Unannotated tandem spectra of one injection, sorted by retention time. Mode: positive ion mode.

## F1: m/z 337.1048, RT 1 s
84.9613:7 158.9274:28 176.9372:21 181.0498:7 186.9218:13 194.9482:14 198.9968:25 204.9321:13 214.9184:19 217.0060:9 222.9429:19 232.9279:33 233.9677:28 240.9524:14 250.9389:55 258.9629:100 259.9612:12 276.9066:7 276.9725:24 294.9192:20 312.9283:16 337.1051:34

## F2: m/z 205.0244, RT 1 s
81.9621:4 84.9604:100 98.9869:53 102.9706:17 105.0336:4 116.9976:30 120.9803:8 135.0064:20 138.9630:4 138.9906:4 144.9932:31 153.0190:12 156.9725:6 158.9882:3 163.0034:29 174.9864:18 181.0119:19 184.9676:10

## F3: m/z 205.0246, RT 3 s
84.9606:100 98.9869:62 102.9697:17 105.0346:3 116.9988:29 120.9809:8 133.9737:5 135.0089:17 144.9911:36 153.0182:11 156.9745:12 158.9925:4 163.0022:17 174.9848:22 181.0144:10 184.9689:14 200.9485:5

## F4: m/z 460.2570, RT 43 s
100.1123:22 101.1167:2 141.0107:3 167.0250:1 184.0524:14 186.0498:3 202.0697:1 214.0605:5 220.0744:6 221.0308:1 222.0724:2 245.0389:1 276.0670:1 276.1360:100 277.1394:14 278.1332:25 279.1382:3

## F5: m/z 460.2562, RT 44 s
100.1123:20 101.1141:2 132.0561:1 141.0096:3 143.0068:1 148.0760:1 167.0278:1 184.0521:10 185.0566:2 186.0485:3 214.0620:4 220.0730:6 222.0709:2 276.1363:100 277.1394:17 278.1334:29 279.1359:2

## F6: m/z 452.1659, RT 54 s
100.1109:9 148.0759:5 184.0523:49 185.0550:9 186.0508:8 188.0674:8 189.0457:10 200.0478:100 201.0496:11 202.0432:20 220.0714:5 233.0361:7 244.0459:7 245.0373:8 249.0588:6 268.0588:7 270.0277:6 276.1321:14 277.0609:6 376.0782:8 378.0787:5 452.1697:6

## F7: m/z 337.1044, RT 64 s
98.9860:11 116.9965:11 120.0814:48 158.9290:18 160.0083:14 163.0395:33 166.0857:13 178.0277:8 180.1021:15 193.0279:11 194.9485:9 198.9940:10 217.0055:9 232.9282:14 233.9652:15 240.9497:8 250.9388:33 255.0274:9 258.9624:100 276.9740:26 294.9187:11 337.1059:62

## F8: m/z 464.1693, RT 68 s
134.0623:2 146.0616:3 165.0086:3 197.0381:2 198.0322:2 199.0316:1 214.0629:100 215.0661:15 216.0600:33 217.0637:2 233.0745:1 234.0523:3 270.1254:4 272.1234:2 288.1338:2 332.8909:2 363.0032:1 364.9071:3 382.9190:1 390.0995:2 408.1075:1 464.1679:2

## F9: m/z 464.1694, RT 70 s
85.0300:1 132.0419:1 146.0616:4 165.0111:3 198.0342:4 199.0415:2 201.0344:1 214.0633:100 215.0657:11 216.0596:29 217.0579:1 232.9250:1 234.0536:4 270.0892:2 270.1272:2 288.1354:2 314.8925:2 364.9076:2 390.0958:2 464.1642:1

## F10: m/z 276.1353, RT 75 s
84.9597:6 98.9874:5 102.9700:3 131.0525:3 132.0545:6 158.9270:12 167.0266:3 176.9397:3 184.0544:10 186.0493:4 194.9494:6 198.9312:10 212.0005:4 216.9438:13 233.9665:6 234.9515:100 235.9518:8 236.9502:7 250.9413:3 252.9625:36 257.9655:3 258.9610:6

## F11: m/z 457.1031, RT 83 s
105.0340:9 174.0220:10 192.0331:35 193.0350:5 210.0435:54 211.0458:8 218.0125:14 228.0539:48 236.0235:50 237.0266:6 254.0339:100 255.0370:15 272.0445:29 278.0466:6 280.1079:9 296.0554:9 327.1029:14 345.1128:11 358.0577:4 397.0712:18 398.0714:5 415.0822:36

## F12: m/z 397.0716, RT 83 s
105.0340:13 174.0235:23 192.0328:52 193.0393:7 210.0434:95 211.0466:6 218.0120:13 228.0539:79 229.0559:8 236.0230:43 237.0279:5 250.9350:4 253.0522:4 254.0329:100 255.0341:11 272.0442:27 278.0467:7 296.0559:19 309.9899:4 327.1006:4 337.1065:12 338.1049:5

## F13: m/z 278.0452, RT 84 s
105.0342:11 162.0225:11 163.0047:5 165.0255:6 174.0217:29 180.0326:13 181.0169:7 183.0338:7 192.0330:59 199.0311:7 210.0440:100 211.0465:10 216.9408:7 218.0130:9 228.0541:68 229.0582:7 234.9517:54 236.0232:12 245.0306:8 252.9624:15 254.0333:28 255.0359:5

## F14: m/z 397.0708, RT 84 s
105.0332:10 163.0077:5 174.0222:29 181.0158:5 192.0335:72 193.0375:6 198.0442:4 210.0435:100 211.0466:16 218.0130:18 228.0539:79 229.0532:4 236.0229:53 250.9365:4 252.0663:5 254.0334:95 255.0367:11 272.0447:33 278.0461:5 296.0557:25 327.1004:4 337.1028:15

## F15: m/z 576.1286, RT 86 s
105.0335:6 180.0668:4 192.0334:15 210.0456:28 218.0130:19 228.0544:23 236.0224:40 254.0331:100 255.0354:11 272.0435:35 327.1012:19 328.1023:5 345.1116:22 346.1160:5 353.0821:8 358.0607:6 371.0914:10 383.0829:5 397.0712:37 398.0735:10 415.0819:90 416.0846:17

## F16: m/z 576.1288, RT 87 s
105.0337:7 174.0227:5 192.0339:19 210.0438:31 218.0118:11 228.0540:24 236.0235:44 237.0256:4 254.0334:100 255.0373:13 272.0441:30 273.0436:4 327.1022:21 345.1114:25 346.1162:4 353.0862:4 358.0612:5 371.0916:10 397.0708:35 398.0724:9 415.0813:78 416.0848:16

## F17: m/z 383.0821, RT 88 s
105.0344:6 118.0650:4 196.0565:7 202.0472:100 203.0507:7 204.0532:1 207.0307:2 209.1169:1 210.0440:3 212.0739:1 220.0589:2 228.0531:2 236.0233:3 245.0378:1 254.0322:4 295.1026:75 296.1057:17 297.1052:2 329.1337:4 339.0928:12 340.0941:3 383.0851:4

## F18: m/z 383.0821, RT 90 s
105.0344:6 118.0656:4 192.0348:2 196.0544:8 197.0590:2 202.0477:100 203.0499:11 204.0476:2 207.0234:2 210.0462:2 212.0782:1 228.0548:2 236.0238:2 245.0290:2 254.0350:3 295.1020:74 296.1066:15 311.0955:1 339.0935:9 340.0977:3 355.0916:2 383.0830:4

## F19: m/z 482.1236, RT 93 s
97.9915:6 105.0333:6 116.0027:6 134.0116:6 142.0174:5 206.0476:10 210.0425:6 218.0479:8 224.0598:7 236.0592:10 254.0347:5 259.0754:51 260.0607:8 276.0139:10 277.0857:100 278.0889:15 295.1008:9 303.0657:9 312.0703:10 339.0898:6 383.0851:5 419.0543:5

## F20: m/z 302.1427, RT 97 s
85.0306:3 105.0334:4 108.0558:2 132.0575:8 148.0781:2 149.0837:15 150.0913:2 174.0231:5 192.0341:9 198.0429:2 210.0441:11 227.9992:2 228.0681:100 229.0727:11 230.0661:2 236.0214:4 246.0789:2 254.0342:8 256.0188:2 259.0765:2 274.0322:8 277.0893:3

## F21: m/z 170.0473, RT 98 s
77.0394:6 79.0552:7 91.0543:26 95.0499:16 105.0342:100 106.0367:12 113.9878:22 124.0079:6 131.9955:17 142.0181:7 150.0070:32 151.0081:5 160.0298:8 168.0171:26

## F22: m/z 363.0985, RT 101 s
97.9911:23 105.0338:16 116.0027:29 134.0111:16 142.0169:17 152.0241:11 160.0285:19 178.0393:13 188.0370:11 191.0410:10 192.0334:20 206.0481:19 210.0430:16 218.0495:19 224.0559:15 234.0193:11 236.0591:36 242.0516:11 259.0760:52 260.0584:14 277.0866:100 278.0692:15

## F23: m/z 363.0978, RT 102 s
91.0543:9 97.9914:25 105.0354:10 116.0018:20 134.0134:13 142.0179:22 160.0294:16 188.0373:12 192.0346:12 206.0474:17 210.0466:11 218.0504:16 224.0585:10 234.0244:10 236.0595:40 259.0763:59 260.0611:21 277.0866:100 278.0734:21 295.0941:11 303.0652:10 312.0721:10

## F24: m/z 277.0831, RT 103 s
91.0558:12 105.0331:3 132.0558:3 142.0179:3 174.0238:3 185.0548:3 186.0468:4 192.0340:10 194.9471:7 198.9292:8 199.0243:3 210.0433:14 216.9433:17 218.9327:3 221.0453:5 228.0545:7 233.9675:8 234.9520:100 235.9527:9 236.9505:8 252.9624:21 258.9522:3

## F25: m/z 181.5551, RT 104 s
77.0371:8 91.0549:100 92.0593:11 95.0475:5 97.9919:7 105.0354:37 106.0375:7 121.0198:5 124.0070:13 132.0329:8 134.0117:7 138.0465:5 139.0293:9 140.0012:9 142.0175:40 156.9729:11 157.0359:5 158.0110:7 160.0284:42 163.0399:8 174.9842:15 178.0376:7

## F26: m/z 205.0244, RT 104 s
84.9607:100 91.0548:35 97.9938:7 98.9870:54 102.9701:21 116.0007:8 116.9973:39 120.9816:6 124.0079:12 135.0077:19 142.0188:23 144.9928:21 153.0196:8 156.9745:10 160.0297:17 163.0037:24 166.9611:5 174.9856:24 178.0378:10 184.9705:15 203.0371:5

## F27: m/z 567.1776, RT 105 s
228.0716:2 246.0829:4 256.1168:5 259.0756:38 260.0797:9 277.0864:100 278.0858:12 279.0899:2 287.0995:4 295.0946:5 302.1432:4 303.0659:7 312.0697:5 337.1061:13 344.1288:12 345.1296:5 428.8469:3 435.1200:4 446.8605:4 479.1986:7 523.1851:5 567.1785:13

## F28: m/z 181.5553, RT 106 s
91.0544:100 92.0595:8 97.9924:7 105.0354:8 107.0488:5 124.0077:32 128.0011:5 134.0116:6 138.0440:4 139.0285:10 140.0006:8 141.0271:5 142.0168:43 143.0205:4 145.0311:4 158.0118:11 160.0285:38 163.0405:5 174.9844:10 176.0213:9 176.9787:4 178.0380:6

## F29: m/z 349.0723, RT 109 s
91.0550:9 97.9924:44 116.0031:56 134.0147:26 152.0225:15 188.0387:19 206.0491:35 209.0471:15 218.0480:41 224.0591:31 236.0588:62 237.0699:7 259.0758:76 260.0591:34 261.1094:10 266.9994:7 277.0861:100 278.0730:21 279.1213:14 287.0969:21 295.0929:7 296.0830:9

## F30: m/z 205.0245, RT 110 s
84.9605:100 91.0548:29 92.0582:4 98.9869:41 102.9704:18 116.9975:33 120.9810:11 124.0080:7 135.0078:29 138.9643:7 142.0195:20 143.0214:6 144.9917:18 153.0180:5 156.9749:8 160.0301:24 163.0028:16 164.0202:5 174.9854:24 178.0449:5 181.0135:8 184.9683:13

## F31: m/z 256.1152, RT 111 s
84.9609:7 98.9847:8 137.0587:9 158.9283:8 167.0264:8 174.9853:8 184.0539:17 184.9694:7 198.9266:11 198.9973:32 199.0246:12 207.0305:7 212.0227:7 217.0083:14 217.0388:15 230.9319:7 234.9511:100 235.9532:11 236.9504:11 248.9432:8 252.9571:26 256.1182:7

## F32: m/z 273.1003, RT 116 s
84.9604:6 91.0536:20 97.9924:14 131.0524:6 136.0768:14 142.0187:10 148.0743:6 158.9299:16 167.0257:6 169.0138:6 176.9386:6 184.0523:42 186.0526:6 194.9488:15 198.9300:18 212.9208:7 216.9394:10 221.0449:11 222.9403:6 234.9522:100 250.9389:8 252.9638:23

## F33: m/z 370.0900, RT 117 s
118.0665:2 137.0154:2 146.0586:5 147.0663:3 162.0685:2 165.0111:4 179.0956:2 199.0376:6 213.0526:3 214.0628:100 215.0661:11 216.0590:35 217.0387:2 217.0612:4 255.1028:2 265.0914:3 277.0921:2 287.0458:2 294.0184:6 296.0205:4 309.0780:3 354.8835:4

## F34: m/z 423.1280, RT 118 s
142.0171:4 160.0291:4 206.0354:7 207.0355:5 210.0434:4 218.0520:6 236.0562:8 245.0753:6 248.0572:5 259.0740:49 260.0792:8 262.0975:10 263.1011:4 264.0946:8 275.0689:4 277.0860:100 278.0887:12 293.0823:4 295.0989:5 321.0738:5 363.0853:6 365.1377:5

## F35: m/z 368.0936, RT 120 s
118.0639:3 146.0594:6 162.0671:3 165.0105:9 166.0145:2 167.0069:2 178.0883:2 182.0374:2 184.0513:2 197.0395:2 199.0380:4 201.0337:2 214.0634:100 215.0666:10 216.0603:30 217.0639:3 255.0996:2 283.0535:2 294.0190:11 295.0197:3 296.0172:2 308.9686:2

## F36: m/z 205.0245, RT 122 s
56.9678:3 84.9606:100 86.9567:4 98.9872:44 102.9706:16 116.9969:19 120.9533:3 120.9830:5 135.0065:19 138.9669:4 138.9906:4 144.9910:14 152.9550:3 153.0192:11 156.9756:8 160.0297:4 163.0011:15 166.9588:4 174.9858:20 181.0118:6 184.9689:10

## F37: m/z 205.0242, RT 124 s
84.9607:100 98.9871:48 102.9700:23 116.9972:25 120.9797:7 135.0085:15 144.9920:19 145.0306:7 153.0193:8 158.9912:5 163.0035:27 174.9839:28 181.0138:9 184.9712:8

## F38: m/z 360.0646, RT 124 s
105.0341:9 109.0640:4 141.0199:3 160.0278:4 163.0758:9 185.0776:3 206.0345:100 207.0372:6 208.0058:3 208.0319:23 259.0760:3 261.0025:4 262.0970:93 263.0996:6 264.0924:20 280.1067:3 293.0294:3

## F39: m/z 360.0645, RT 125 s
105.0339:7 129.0290:2 137.0970:3 148.0784:5 149.0589:2 153.0548:3 163.0765:7 170.0544:3 185.0814:4 189.0081:2 206.0341:100 207.0369:8 208.0306:19 226.0401:4 240.9972:2 262.0975:75 263.0999:6 264.0951:19 293.0296:2 298.0252:2 317.0560:2 324.0083:2

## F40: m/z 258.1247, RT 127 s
84.9592:5 103.0544:4 131.0495:5 132.0563:27 148.0739:8 149.0818:5 167.0260:10 169.0289:5 174.9833:5 176.9388:7 181.0499:7 184.0525:100 185.0550:10 186.0491:21 198.9288:7 198.9951:27 216.9422:11 217.0063:7 234.9513:61 236.9500:5 252.9580:24 253.9636:6

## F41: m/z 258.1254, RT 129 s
103.0529:10 120.0825:7 131.0486:11 132.0562:31 133.0585:8 139.0315:9 148.0744:10 149.0851:13 167.0246:14 174.0006:8 174.9846:7 181.0510:11 184.0521:100 185.0547:10 186.0476:28 198.9299:8 198.9952:47 200.9939:7 216.9401:11 234.9507:70 248.9403:10 252.9598:26

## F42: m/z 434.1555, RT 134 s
137.0590:5 158.0449:12 167.0493:15 168.0553:7 169.0446:4 177.0524:4 184.0519:100 185.0564:9 186.0508:22 188.0718:6 202.0642:11 204.0584:4 232.9868:4 238.0974:32 239.1015:6 240.0946:10 258.1241:9 278.0893:5 287.0436:9 329.0679:8 360.0839:9 378.0944:9

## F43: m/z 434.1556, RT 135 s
137.0613:9 141.0177:6 142.0470:5 158.0445:6 167.0501:20 168.0507:5 169.0436:7 184.0281:6 184.0517:100 185.0541:12 186.0501:26 202.0631:13 238.0995:32 239.0997:9 240.0975:12 258.1264:7 287.0423:9 329.0670:5 360.0812:11 368.8806:5 378.0949:6 434.1593:5

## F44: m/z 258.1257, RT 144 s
85.0305:5 98.9869:5 103.0537:4 120.0796:5 131.0471:7 132.0568:20 133.0519:3 139.0323:3 146.0592:2 148.0752:8 149.0817:9 167.0252:16 169.0261:7 184.0528:100 185.0556:8 186.0495:25 198.9332:2 198.9947:9 216.9394:4 217.0065:3 234.9507:18 252.9602:5

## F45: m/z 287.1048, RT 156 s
70.9946:2 85.0295:4 103.0555:5 113.0174:76 114.0208:6 115.0141:4 119.0717:2 120.0812:100 121.0841:9 128.0497:3 130.0655:4 141.0132:3 144.0434:2 145.0271:2 146.0595:19 147.0637:4 190.0843:3 239.1534:9 240.1580:2 244.9369:2 249.1413:2 260.0867:3

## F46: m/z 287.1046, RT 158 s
85.0299:4 113.0166:78 114.0201:9 115.0126:3 119.0732:2 120.0808:100 121.0855:15 128.0538:3 130.0668:5 139.0075:4 141.0103:3 144.0438:5 145.0296:3 146.0606:22 190.0825:3 202.0789:3 207.0520:3 226.0402:2 239.1546:12 240.1633:3 249.1378:4 260.0855:4

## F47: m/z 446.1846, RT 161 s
129.1057:1 131.0494:1 141.0189:1 149.0842:4 177.0548:1 179.0565:1 196.0790:100 197.0825:11 198.0303:2 198.0748:3 200.0491:1 205.0103:2 216.0404:1 229.0339:1 247.0499:1 252.1422:4 261.0647:2 270.1547:2 271.0554:2 372.1134:12 428.1729:2 446.1836:3

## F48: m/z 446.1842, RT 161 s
131.0519:1 141.0195:2 146.0615:6 147.0441:2 149.0849:3 159.0272:1 194.0632:1 195.0485:2 196.0792:100 197.0817:11 198.0764:3 205.0134:1 212.0743:4 213.0777:1 252.1428:5 270.1541:2 372.1132:10 373.1157:2 384.1877:1 388.1063:3 428.1741:2 446.1848:3

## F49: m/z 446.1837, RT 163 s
113.0242:2 141.0178:4 146.0596:25 147.0438:9 147.0664:11 149.0845:4 194.0642:9 195.0474:7 196.0790:100 197.0826:10 198.0762:3 205.0131:3 212.0737:25 213.0784:3 252.1409:4 270.1500:3 372.1104:9 373.1172:2 388.1057:13 389.1083:2 428.1761:2 446.1790:2

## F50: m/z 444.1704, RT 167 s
85.0295:5 118.0647:6 130.0645:4 141.0191:4 146.0601:99 147.0441:26 147.0664:40 148.0499:6 194.0628:39 195.0479:29 196.0519:5 196.0787:8 205.0128:7 212.0746:100 213.0751:11 254.0880:12 265.1035:7 285.1046:4 388.1067:40 389.1091:6 390.1040:4 444.1677:7

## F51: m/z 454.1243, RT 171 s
141.0267:4 166.0421:3 184.0534:2 186.0497:4 201.0453:2 205.0150:3 255.0518:2 256.0927:9 257.0712:3 257.0963:8 259.0851:6 271.0475:3 273.0630:6 278.0919:100 279.0963:11 280.0897:24 281.0922:5 299.0779:2 378.8628:3 433.1313:4 452.1430:2 454.1259:18

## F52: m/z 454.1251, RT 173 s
131.0737:4 141.0245:3 166.0401:3 184.0512:3 186.0484:4 199.0216:3 205.0139:3 238.1025:4 240.0989:3 255.0557:6 255.0980:3 256.0917:8 257.0948:18 259.0841:8 271.0476:4 273.0646:8 277.0485:4 278.0918:100 279.0957:17 280.0901:33 433.1320:5 454.1268:17

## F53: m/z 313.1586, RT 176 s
105.0340:3 107.0497:3 140.0281:5 148.0752:3 149.0600:9 151.0252:2 164.0534:2 166.0329:2 180.0479:2 181.0558:100 182.0606:16 183.0525:4 184.0547:2 192.0480:11 194.0640:2 197.0511:5 205.0549:3 206.0621:2 221.0746:2 222.0810:2 239.0857:24 240.0875:3

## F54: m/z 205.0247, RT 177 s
84.9608:100 98.9863:39 102.9701:15 116.9965:29 120.0803:8 135.0080:16 138.9650:7 142.0157:11 144.0462:7 144.9918:17 153.0186:6 156.9728:11 158.0127:5 159.0754:6 160.0296:8 163.0032:13 174.9855:35 181.0117:14 184.9678:9 192.9948:6 193.0367:6

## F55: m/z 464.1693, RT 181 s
113.0227:1 141.0187:1 165.0094:1 199.0375:4 214.0631:100 215.0654:11 216.0601:28 217.0628:2 245.0690:2 263.0806:3 270.0534:1 270.1276:2 285.0759:20 286.0794:5 287.0800:2 288.1375:2 390.0957:11 391.0996:2 392.0930:4 407.1893:2 408.1076:1 464.1688:2

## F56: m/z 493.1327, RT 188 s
103.0409:4 147.0812:2 168.0564:4 175.0773:3 203.0692:6 213.0891:2 231.1005:5 233.1068:2 259.0964:5 261.1036:2 263.0727:3 277.1291:7 279.1153:5 287.1215:3 297.0603:3 299.0852:2 317.0992:100 318.1031:19 347.1409:3 369.0876:3 437.2370:9 493.1298:7

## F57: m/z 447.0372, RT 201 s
98.9761:7 116.9856:6 126.9700:8 144.9796:7 152.9875:9 162.9919:11 163.0290:8 170.0576:8 190.9872:5 225.0786:10 243.0092:15 243.0902:15 261.0194:9 267.0919:9 271.0598:100 272.0634:18 279.0313:5 285.1001:5 303.0333:7 331.0256:24 333.0191:7 359.0205:8

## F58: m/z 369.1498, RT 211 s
85.0302:5 97.9920:9 116.0017:9 130.0500:5 134.0129:6 160.0275:6 193.1200:100 194.1228:9 199.0201:27 216.0913:5 217.0292:7 224.0951:9 233.1531:15 234.1034:7 242.1043:13 260.1157:5 265.1231:12 273.1025:6 283.1321:37 284.1302:5 301.1437:10 369.1512:79

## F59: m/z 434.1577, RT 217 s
85.0287:7 141.0172:5 159.0276:6 181.0615:4 184.0527:100 185.0549:11 186.0487:42 202.0620:9 205.1587:4 220.0827:13 223.1696:11 227.0944:4 255.1519:5 257.0756:6 257.1114:4 259.0532:4 259.0940:40 260.0999:5 317.1124:3 323.1147:3 353.0972:8 378.0929:5

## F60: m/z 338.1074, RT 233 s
98.9776:13 149.1318:13 163.0754:15 198.9969:32 233.9658:30 239.0417:13 240.9512:12 250.9408:15 258.9616:100 259.9536:14 276.9744:36 294.9166:33 312.9280:30 338.1071:37

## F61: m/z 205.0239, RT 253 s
84.9607:100 98.9880:62 102.9701:21 116.9969:30 135.0078:32 144.9929:23 145.9978:7 148.0880:5 159.0782:6 163.0031:41 174.9844:26 181.0123:15 184.9692:7

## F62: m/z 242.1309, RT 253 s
84.9580:7 98.9811:5 115.0555:10 116.0629:16 131.0738:13 151.0294:17 153.0275:6 166.0425:5 168.0569:100 169.0604:5 170.0545:20 184.0525:5 198.9931:11 200.9941:9 215.0315:4

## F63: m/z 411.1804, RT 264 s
131.0843:7 133.1002:8 135.1156:6 138.9943:48 140.9920:10 168.0219:15 184.0958:43 223.0500:7 236.0607:18 263.0709:7 296.0805:20 306.0634:26 307.0671:8 308.0624:9 323.0919:100 324.0934:15 325.0874:26 338.0916:10 355.1161:96 356.1190:15 357.1133:22 411.1780:84

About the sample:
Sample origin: Homo sapiens
Acquired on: impact
Material: Urine
Method: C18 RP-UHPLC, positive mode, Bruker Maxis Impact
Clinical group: non-type 1 diabetes
Title: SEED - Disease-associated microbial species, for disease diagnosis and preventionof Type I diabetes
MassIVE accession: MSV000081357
